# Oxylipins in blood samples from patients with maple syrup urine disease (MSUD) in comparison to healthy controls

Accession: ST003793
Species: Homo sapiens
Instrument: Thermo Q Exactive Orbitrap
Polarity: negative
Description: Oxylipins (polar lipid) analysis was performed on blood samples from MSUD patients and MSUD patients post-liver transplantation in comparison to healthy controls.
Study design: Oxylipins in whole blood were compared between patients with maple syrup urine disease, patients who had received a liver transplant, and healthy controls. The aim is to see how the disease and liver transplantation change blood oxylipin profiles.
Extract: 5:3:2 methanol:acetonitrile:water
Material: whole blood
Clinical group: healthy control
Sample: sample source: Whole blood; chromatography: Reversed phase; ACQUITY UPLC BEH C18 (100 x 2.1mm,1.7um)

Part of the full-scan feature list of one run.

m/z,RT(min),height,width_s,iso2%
668.307,2.24,1.3e5,12,-
550.245,2.24,1.3e5,6,-
654.327,2.24,1.2e5,19,-
444.181,2.24,1.1e5,4,-
449.164,2.24,1.0e5,5,-
610.190,2.24,9.6e4,14,-
718.324,2.24,9.0e4,17,-
650.296,2.24,7.7e4,7,-
460.213,2.24,7.5e4,4,-
239.085,2.24,7.5e4,5,-
179.071,2.24,6.6e4,23,-
212.979,2.24,5.7e4,10,-
452.192,2.24,5.5e4,3,-
706.323,2.24,5.3e4,7,-
495.224,2.24,3.7e5,4,-
574.243,2.24,1.7e5,9,-
636.280,2.24,1.0e5,19,-
630.232,2.24,7.1e4,30,-
385.170,2.24,6.8e4,2,-
283.119,2.24,6.7e4,4,-
539.250,2.25,3.8e5,3,-
223.028,2.25,3.1e5,3,-
397.187,2.25,6.6e4,17,-
259.028,2.26,8.9e4,4,-
241.039,2.26,8.1e4,3,-
153.091,2.26,6.4e4,5,-
268.083,2.26,9.7e4,2,-
257.101,2.26,9.3e4,7,-
301.120,2.26,9.0e4,6,-
492.179,2.27,6.1e4,2,-
544.198,2.27,5.3e4,3,-
435.201,2.27,2.8e5,5,-
554.216,2.27,2.5e5,4,-
458.197,2.27,2.3e5,5,-
567.278,2.27,1.7e5,12,-
199.133,2.27,1.4e5,6,-
155.107,2.27,1.3e5,5,-
241.108,2.27,1.2e5,10,-
512.206,2.27,1.0e5,8,-
403.089,2.27,6.8e4,1,-
